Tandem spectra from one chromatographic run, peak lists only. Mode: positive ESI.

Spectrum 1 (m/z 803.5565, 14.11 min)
mz=219.1741 int=100
mz=220.1775 int=79
mz=221.1806 int=17
mz=184.0727 int=6

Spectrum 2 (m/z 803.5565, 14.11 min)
mz=219.0974 int=100
mz=220.0843 int=79
mz=786.2424 int=36
mz=221.0795 int=19
mz=730.2614 int=9
mz=203.0602 int=7
mz=729.4188 int=4

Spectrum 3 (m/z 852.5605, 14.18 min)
mz=835.5132 int=100
mz=767.1419 int=99
mz=834.4324 int=72
mz=765.4180 int=64
mz=768.1299 int=63
mz=792.5866 int=58
mz=776.5315 int=45
mz=679.6172 int=33
mz=435.2909 int=30
mz=794.2847 int=28
mz=793.4514 int=28
mz=451.3968 int=26
mz=525.4299 int=26
mz=814.5523 int=26
mz=746.7102 int=24
mz=667.8912 int=24
mz=833.0784 int=21
mz=846.8881 int=21
mz=526.2181 int=21
mz=268.0898 int=20
mz=394.3950 int=19
mz=758.8188 int=19

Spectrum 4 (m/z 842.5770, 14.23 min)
mz=757.4665 int=100
mz=773.9120 int=25
mz=758.3511 int=22
mz=824.6599 int=18
mz=822.6902 int=13
mz=522.4219 int=12
mz=450.3557 int=10
mz=785.4443 int=8
mz=808.4879 int=8
mz=601.3603 int=7
mz=804.7293 int=6
mz=825.4305 int=6
mz=783.3825 int=6
mz=479.3751 int=6
mz=413.2615 int=4
mz=778.6779 int=4
mz=697.7548 int=4

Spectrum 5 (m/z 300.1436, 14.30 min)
mz=283.1098 int=100
mz=282.2206 int=41
mz=272.2212 int=21
mz=240.1221 int=20
mz=172.0453 int=18
mz=242.2066 int=17
mz=254.0932 int=16
mz=223.0152 int=15
mz=265.0847 int=15
mz=137.0789 int=14
mz=194.1667 int=13
mz=152.0973 int=12
mz=177.1666 int=10
mz=167.1097 int=10
mz=149.1237 int=10
mz=252.1821 int=10
mz=229.1596 int=10
mz=238.1723 int=9
mz=212.1226 int=8
mz=109.0936 int=8
mz=181.8486 int=8
mz=168.1308 int=6

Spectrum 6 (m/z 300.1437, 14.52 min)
mz=282.1631 int=100
mz=241.0019 int=68
mz=254.2034 int=63
mz=283.1801 int=63
mz=240.1287 int=49
mz=264.1409 int=30
mz=247.9741 int=25
mz=226.1500 int=17
mz=171.1642 int=17
mz=228.9796 int=17
mz=168.0433 int=16
mz=165.0298 int=15
mz=255.2653 int=15
mz=239.1073 int=14
mz=280.2298 int=13
mz=244.1392 int=13
mz=109.0325 int=12
mz=258.0132 int=12
mz=272.3128 int=10
mz=184.0296 int=9
mz=123.0224 int=7
mz=194.0789 int=7

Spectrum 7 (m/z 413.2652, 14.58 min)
mz=413.2598 int=100
mz=301.1488 int=67
mz=395.3028 int=8
mz=302.1934 int=6
mz=189.0734 int=4
mz=255.2028 int=3
mz=396.3511 int=3
mz=283.1724 int=3

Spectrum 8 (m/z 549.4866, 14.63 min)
mz=549.4808 int=100
mz=237.2101 int=73
mz=531.4061 int=56
mz=541.0383 int=51
mz=239.1706 int=47
mz=219.1450 int=18
mz=475.4900 int=15
mz=135.0455 int=13
mz=293.1421 int=12
mz=123.1106 int=10
mz=395.3387 int=9
mz=121.0934 int=8
mz=221.2631 int=8
mz=149.0760 int=8
mz=489.5264 int=7
mz=493.4976 int=7
mz=530.5685 int=7
mz=137.0373 int=6
mz=151.0650 int=6
mz=532.3632 int=6
mz=513.4816 int=5
mz=209.1521 int=5

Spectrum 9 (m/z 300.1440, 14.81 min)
mz=283.2183 int=100
mz=282.2007 int=78
mz=290.7637 int=27
mz=128.0900 int=21
mz=269.0984 int=20
mz=114.0522 int=19
mz=222.2487 int=17
mz=176.1250 int=16
mz=265.2759 int=15
mz=154.1950 int=13
mz=181.1764 int=11
mz=240.1709 int=9
mz=273.2801 int=9
mz=214.9343 int=8
mz=155.0058 int=8
mz=168.1978 int=8
mz=270.2122 int=8
mz=230.2684 int=8
mz=141.0255 int=7
mz=139.9401 int=7
mz=129.0688 int=6
mz=242.1066 int=5

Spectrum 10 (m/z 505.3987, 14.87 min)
mz=496.8993 int=100
mz=487.3690 int=45
mz=445.2223 int=15
mz=488.3164 int=13
mz=431.2249 int=10
mz=417.3459 int=8
mz=475.4010 int=5
mz=469.3755 int=5
mz=463.3754 int=5
mz=443.3941 int=5
mz=473.3759 int=4
mz=305.2176 int=4
mz=297.1680 int=4
mz=258.9046 int=4
mz=377.3000 int=4
mz=351.3923 int=4

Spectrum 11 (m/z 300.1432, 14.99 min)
mz=283.1869 int=100
mz=282.1555 int=94
mz=164.1454 int=36
mz=240.1023 int=17
mz=199.0049 int=14
mz=212.0948 int=14
mz=154.0417 int=14
mz=258.1271 int=12
mz=290.7941 int=11
mz=244.1359 int=10
mz=255.1892 int=8
mz=176.0404 int=7
mz=147.1735 int=5
mz=144.1685 int=5
mz=191.1157 int=4
mz=168.0554 int=4

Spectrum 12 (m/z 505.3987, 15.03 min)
mz=496.9493 int=100
mz=487.4055 int=84
mz=445.3127 int=11
mz=447.2535 int=10
mz=488.3831 int=8
mz=417.3137 int=8
mz=433.1466 int=8
mz=333.2060 int=7
mz=193.0887 int=6
mz=371.2018 int=5
mz=385.2457 int=5
mz=133.0594 int=5
mz=256.9312 int=5
mz=443.3737 int=5
mz=423.1454 int=4
mz=431.1502 int=4

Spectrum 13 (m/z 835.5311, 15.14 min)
mz=184.0734 int=100
mz=567.4332 int=58
mz=691.4323 int=54
mz=652.5649 int=51
mz=146.9819 int=44
mz=372.2169 int=29
mz=736.8235 int=29
mz=203.7855 int=29
mz=206.9890 int=27
mz=250.3045 int=26
mz=112.9555 int=25
mz=263.3173 int=25
mz=170.1900 int=25
mz=106.0851 int=23
mz=740.8922 int=23
mz=661.7884 int=23
mz=90.0327 int=22
mz=135.0585 int=20

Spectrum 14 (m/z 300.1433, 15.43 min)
mz=283.2080 int=100
mz=242.2310 int=21
mz=254.3154 int=16
mz=240.3032 int=15
mz=151.1703 int=14
mz=215.1034 int=12
mz=216.2348 int=10
mz=205.2556 int=10
mz=245.2319 int=9
mz=177.1502 int=9
mz=227.0032 int=9
mz=212.1847 int=9
mz=109.0282 int=8
mz=272.2792 int=8
mz=153.8190 int=6
mz=142.0520 int=6
mz=169.1099 int=6
mz=273.1072 int=5
mz=222.1303 int=4
mz=157.1270 int=4
mz=110.9673 int=4
mz=121.1188 int=4

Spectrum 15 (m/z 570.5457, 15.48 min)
mz=272.2204 int=100
mz=225.1040 int=46
mz=254.2195 int=25
mz=328.2645 int=14
mz=496.4481 int=13
mz=553.3439 int=12
mz=135.0302 int=9
mz=271.2323 int=7
mz=149.0114 int=7
mz=136.9992 int=6
mz=123.0718 int=5
mz=207.1240 int=5
mz=153.0391 int=5
mz=514.4650 int=4

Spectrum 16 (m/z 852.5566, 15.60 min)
mz=282.9223 int=100
mz=592.4401 int=41
mz=570.4686 int=37
mz=610.3804 int=9
mz=817.0778 int=4

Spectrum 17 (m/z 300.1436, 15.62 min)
mz=283.1980 int=100
mz=282.2257 int=54
mz=239.8842 int=30
mz=270.9207 int=24
mz=241.0560 int=23
mz=264.9111 int=17
mz=97.9943 int=17
mz=164.1717 int=17
mz=272.3195 int=15
mz=159.1394 int=14
mz=179.0297 int=14
mz=213.0052 int=13
mz=259.2749 int=12
mz=257.2156 int=12
mz=254.2351 int=12
mz=114.0089 int=11
mz=183.1413 int=10
mz=151.1587 int=10
mz=155.0788 int=9
mz=279.1324 int=8
mz=100.1283 int=7
mz=185.1525 int=7

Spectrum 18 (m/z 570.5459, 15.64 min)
mz=272.2974 int=100
mz=514.2708 int=48
mz=225.2034 int=45
mz=254.2908 int=23
mz=496.5998 int=12
mz=135.0782 int=11
mz=553.4117 int=9
mz=513.1055 int=6
mz=137.0485 int=6
mz=149.0562 int=6
mz=552.4007 int=5
mz=458.2484 int=5
mz=121.1108 int=5
mz=163.1659 int=4
mz=158.1108 int=4

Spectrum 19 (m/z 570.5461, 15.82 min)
mz=272.2052 int=100
mz=225.1031 int=45
mz=254.2205 int=23
mz=328.2389 int=16
mz=496.4460 int=14
mz=134.9756 int=10
mz=553.4078 int=9
mz=149.0549 int=6
mz=271.3026 int=6
mz=123.1083 int=5
mz=137.0197 int=5
mz=514.3662 int=5
mz=207.1095 int=5
mz=121.0393 int=4

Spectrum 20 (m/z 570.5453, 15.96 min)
mz=272.2745 int=100
mz=225.1474 int=46
mz=254.2381 int=18
mz=328.2795 int=15
mz=496.4677 int=12
mz=134.9975 int=10
mz=271.3137 int=6
mz=122.9972 int=6
mz=149.1072 int=5
mz=137.0620 int=5
mz=151.1137 int=4

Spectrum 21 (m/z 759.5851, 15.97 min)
mz=741.6081 int=100
mz=701.5579 int=85
mz=699.5709 int=78
mz=700.4960 int=63
mz=184.1039 int=50
mz=742.4397 int=46
mz=504.1940 int=37
mz=601.8384 int=33
mz=638.5096 int=25
mz=618.6190 int=25
mz=621.1921 int=24
mz=747.7461 int=23
mz=282.0506 int=23
mz=474.5634 int=20
mz=574.6055 int=19
mz=570.6451 int=19
mz=559.5200 int=17
mz=608.3956 int=17
mz=725.4747 int=16
mz=723.5386 int=15
mz=281.0466 int=15
mz=729.8127 int=15

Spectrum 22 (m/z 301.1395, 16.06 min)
mz=301.1388 int=100
mz=283.1866 int=24
mz=284.2954 int=13
mz=255.2615 int=13
mz=170.9581 int=9
mz=159.0690 int=7
mz=269.2697 int=6
mz=241.2084 int=5
mz=227.2407 int=5
mz=150.9861 int=5
mz=97.0157 int=5
mz=193.1279 int=5
mz=101.0040 int=4
mz=177.1423 int=3
mz=175.0668 int=3
mz=133.0140 int=3
mz=123.1386 int=3
mz=226.2596 int=2
mz=185.1992 int=2
mz=182.9689 int=2
mz=213.1036 int=2
mz=145.0925 int=2

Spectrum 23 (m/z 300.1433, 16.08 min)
mz=282.1582 int=100
mz=283.2132 int=81
mz=254.2290 int=27
mz=240.0017 int=14
mz=215.2046 int=12
mz=137.1544 int=11
mz=222.2224 int=10
mz=243.2683 int=9
mz=136.0887 int=9
mz=212.0538 int=9
mz=242.0489 int=9
mz=202.1042 int=8
mz=168.0782 int=8
mz=157.0760 int=6
mz=243.9928 int=6
mz=205.2301 int=5
mz=223.2742 int=4
mz=128.0909 int=4

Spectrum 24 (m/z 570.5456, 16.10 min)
mz=272.2382 int=100
mz=225.1676 int=47
mz=254.2584 int=22
mz=496.4801 int=14
mz=271.2246 int=13
mz=328.2860 int=13
mz=134.9595 int=11
mz=553.3586 int=9
mz=207.1924 int=5
mz=137.0286 int=5
mz=123.0917 int=5
mz=149.0388 int=4
mz=120.9827 int=4

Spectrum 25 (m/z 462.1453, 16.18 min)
mz=342.0178 int=100
mz=360.0285 int=67
mz=430.0884 int=36
mz=341.0179 int=32
mz=359.0264 int=22
mz=149.0447 int=18
mz=223.0603 int=6
mz=293.0144 int=5
mz=263.1899 int=5
mz=91.0327 int=4
mz=327.0331 int=4

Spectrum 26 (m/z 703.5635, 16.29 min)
mz=184.0000 int=100
mz=184.9892 int=30
mz=685.5195 int=13
mz=186.0140 int=11
mz=684.4563 int=5

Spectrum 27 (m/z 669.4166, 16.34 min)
mz=669.4240 int=100
mz=611.3937 int=95
mz=651.3839 int=23
mz=544.6564 int=21
mz=545.4744 int=13
mz=652.3109 int=12
mz=660.8375 int=11
mz=613.2742 int=9
mz=609.7759 int=7
mz=493.4622 int=7
mz=637.3548 int=5
mz=636.0005 int=5
mz=608.9777 int=5
mz=633.6461 int=5
mz=321.0043 int=5
mz=181.0759 int=5
mz=624.4225 int=5
mz=425.3485 int=4
mz=509.4668 int=4
mz=319.3418 int=4

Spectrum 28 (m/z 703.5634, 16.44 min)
mz=183.9869 int=100
mz=185.0188 int=30
mz=685.4934 int=15
mz=186.0079 int=14

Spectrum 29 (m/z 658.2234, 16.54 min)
mz=237.0791 int=100
mz=239.0755 int=42
mz=238.0797 int=29
mz=313.0946 int=6
mz=311.0981 int=5
mz=163.0601 int=5

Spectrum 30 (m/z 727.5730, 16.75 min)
mz=183.9701 int=100
mz=709.4412 int=14

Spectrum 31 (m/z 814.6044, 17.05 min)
mz=184.0730 int=100
mz=631.4703 int=47
mz=146.9815 int=17
mz=609.4881 int=12
mz=603.5308 int=8
mz=755.4596 int=5

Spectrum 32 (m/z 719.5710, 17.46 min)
mz=183.9900 int=100
mz=595.4100 int=19
mz=701.4626 int=19

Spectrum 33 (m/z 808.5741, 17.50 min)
mz=184.0068 int=100
mz=185.0034 int=18
mz=748.4230 int=15
mz=749.4598 int=4

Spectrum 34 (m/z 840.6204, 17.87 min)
mz=782.5400 int=100
mz=655.4999 int=26
mz=780.9348 int=19
mz=781.5688 int=12
mz=808.6317 int=11
mz=777.7936 int=6
mz=654.8732 int=5
mz=822.4525 int=4
mz=657.4877 int=4

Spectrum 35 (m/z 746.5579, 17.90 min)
mz=183.9857 int=100
mz=184.9807 int=26
mz=622.4022 int=16
mz=186.0683 int=9

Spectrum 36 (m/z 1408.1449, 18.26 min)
mz=704.5487 int=100
mz=703.5514 int=90
mz=887.5745 int=78
mz=886.5565 int=56
mz=705.5334 int=20
mz=888.5554 int=18

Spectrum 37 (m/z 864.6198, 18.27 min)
mz=806.5211 int=100
mz=846.5415 int=81
mz=522.4872 int=17
mz=521.3979 int=12
mz=520.4185 int=6
mz=845.6915 int=5
mz=538.4849 int=5
mz=540.5125 int=4

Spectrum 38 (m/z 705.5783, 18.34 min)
mz=183.9573 int=100
mz=184.9600 int=30
mz=687.4686 int=12
mz=185.9601 int=10
mz=686.4171 int=6

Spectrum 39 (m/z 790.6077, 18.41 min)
mz=732.4615 int=100
mz=183.9379 int=27
mz=649.4396 int=11
mz=731.6129 int=4

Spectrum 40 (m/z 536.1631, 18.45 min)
mz=281.0510 int=100
mz=299.0614 int=66
mz=415.0366 int=54
mz=149.0447 int=48
mz=341.0175 int=17
mz=344.9761 int=15
mz=147.0656 int=14
mz=221.0842 int=14
mz=326.9655 int=12
mz=359.0285 int=11
mz=223.0636 int=11
mz=167.0554 int=5
mz=239.0949 int=4

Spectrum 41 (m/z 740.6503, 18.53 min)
mz=184.0088 int=100
mz=184.9940 int=22
mz=599.4727 int=17
mz=722.6533 int=14
mz=186.1195 int=8
mz=710.7421 int=5

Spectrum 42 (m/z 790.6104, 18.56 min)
mz=732.4873 int=100
mz=183.9764 int=46
mz=731.6060 int=15
mz=649.4285 int=15
mz=730.4283 int=8

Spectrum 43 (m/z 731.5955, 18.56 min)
mz=184.0730 int=100
mz=185.0767 int=26
mz=186.0774 int=11

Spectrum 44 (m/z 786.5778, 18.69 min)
mz=184.0732 int=100
mz=185.0768 int=40
mz=186.0776 int=38
mz=187.0812 int=8
mz=124.9997 int=6
mz=645.4857 int=4

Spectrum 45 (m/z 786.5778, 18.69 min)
mz=184.0202 int=100
mz=185.0245 int=46
mz=186.0201 int=40
mz=743.4245 int=26
mz=645.4746 int=25
mz=187.0139 int=7

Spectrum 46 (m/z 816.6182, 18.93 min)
mz=758.4503 int=100
mz=631.5824 int=48
mz=675.5229 int=28
mz=798.7471 int=5
mz=184.0390 int=4

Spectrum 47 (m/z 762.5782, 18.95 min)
mz=184.0733 int=100
mz=186.0777 int=47
mz=185.0769 int=45
mz=187.0813 int=9

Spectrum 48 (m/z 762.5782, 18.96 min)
mz=183.9655 int=100
mz=185.9777 int=58
mz=184.9869 int=54
mz=186.9929 int=17

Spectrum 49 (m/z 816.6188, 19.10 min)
mz=758.5573 int=100
mz=675.6360 int=69
mz=631.5582 int=49
mz=675.0196 int=29
mz=784.6281 int=22
mz=757.6068 int=17
mz=799.5519 int=16
mz=184.1344 int=13
mz=676.4409 int=11
mz=504.4200 int=10
mz=526.2327 int=9
mz=505.3867 int=9
mz=688.0746 int=6
mz=798.5385 int=6

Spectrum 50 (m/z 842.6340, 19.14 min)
mz=784.6059 int=100
mz=783.5713 int=38
mz=657.7295 int=15
mz=782.7791 int=9
mz=184.1303 int=9
mz=659.4990 int=7
mz=810.7352 int=5

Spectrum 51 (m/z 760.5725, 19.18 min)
mz=184.0259 int=100
mz=185.0126 int=26
mz=186.0403 int=11

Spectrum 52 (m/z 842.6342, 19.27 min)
mz=784.5140 int=100
mz=783.3711 int=98
mz=657.5287 int=15
mz=659.4836 int=11
mz=810.4836 int=7
mz=701.5074 int=5
mz=184.0005 int=4

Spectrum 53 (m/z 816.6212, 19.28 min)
mz=183.9949 int=100
mz=758.5331 int=31
mz=631.4728 int=24
mz=784.4617 int=20
mz=550.3428 int=15
mz=675.5647 int=14
mz=757.4283 int=14
mz=526.2318 int=8
mz=385.2076 int=6
mz=674.7998 int=6
mz=506.4294 int=6
mz=799.6358 int=5
mz=504.3682 int=5
mz=184.8917 int=4
mz=687.9261 int=4
mz=505.4024 int=4
mz=773.5505 int=4

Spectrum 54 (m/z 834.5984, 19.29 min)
mz=184.0339 int=100
mz=544.3309 int=20
mz=802.5703 int=15
mz=775.5215 int=8
mz=545.4321 int=4

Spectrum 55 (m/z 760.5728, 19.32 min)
mz=183.9977 int=100
mz=184.9936 int=28
mz=185.9785 int=11

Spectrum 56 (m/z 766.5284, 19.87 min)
mz=184.0731 int=100
mz=625.5185 int=77
mz=706.4861 int=10
mz=707.4910 int=8
mz=146.9817 int=6
mz=341.3048 int=6

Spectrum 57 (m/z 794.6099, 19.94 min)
mz=735.3491 int=100
mz=183.9660 int=56
mz=611.4274 int=21

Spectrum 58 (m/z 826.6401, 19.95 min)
mz=767.4786 int=100
mz=768.6219 int=83
mz=766.5699 int=31
mz=464.3871 int=27
mz=808.6170 int=20
mz=796.8475 int=19
mz=184.0511 int=18
mz=462.4016 int=17
mz=603.5377 int=14
mz=809.6518 int=14
mz=765.3414 int=12
mz=504.3258 int=11
mz=641.6632 int=10
mz=289.2478 int=10
mz=520.3057 int=10
mz=806.7124 int=10
mz=673.6716 int=8
mz=685.5383 int=8
mz=780.6671 int=8
mz=786.4427 int=7
mz=794.6840 int=7
mz=515.3369 int=7

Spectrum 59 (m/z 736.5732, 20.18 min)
mz=184.0732 int=100
mz=185.0768 int=24
mz=186.0776 int=10

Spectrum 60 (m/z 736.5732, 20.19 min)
mz=184.0172 int=100
mz=185.0074 int=26
mz=186.0210 int=11

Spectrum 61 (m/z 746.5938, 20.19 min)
mz=184.0123 int=100
mz=703.4299 int=61
mz=184.9989 int=28
mz=186.0096 int=10
mz=605.5517 int=8
mz=623.5112 int=5

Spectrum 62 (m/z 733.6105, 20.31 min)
mz=184.0731 int=100
mz=185.0767 int=27
mz=186.0776 int=11

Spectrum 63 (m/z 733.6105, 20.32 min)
mz=184.0522 int=100
mz=185.0252 int=29
mz=715.6769 int=20
mz=186.0662 int=11

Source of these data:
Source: Homo sapiens
Mass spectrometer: LTQ Velos ETD
Study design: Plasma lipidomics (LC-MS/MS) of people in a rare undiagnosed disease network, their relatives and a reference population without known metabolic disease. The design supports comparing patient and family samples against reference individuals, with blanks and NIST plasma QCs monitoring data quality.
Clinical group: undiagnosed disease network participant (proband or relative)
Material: blood plasma
Method: LC-MS/MS lipidomics positive mode
Title: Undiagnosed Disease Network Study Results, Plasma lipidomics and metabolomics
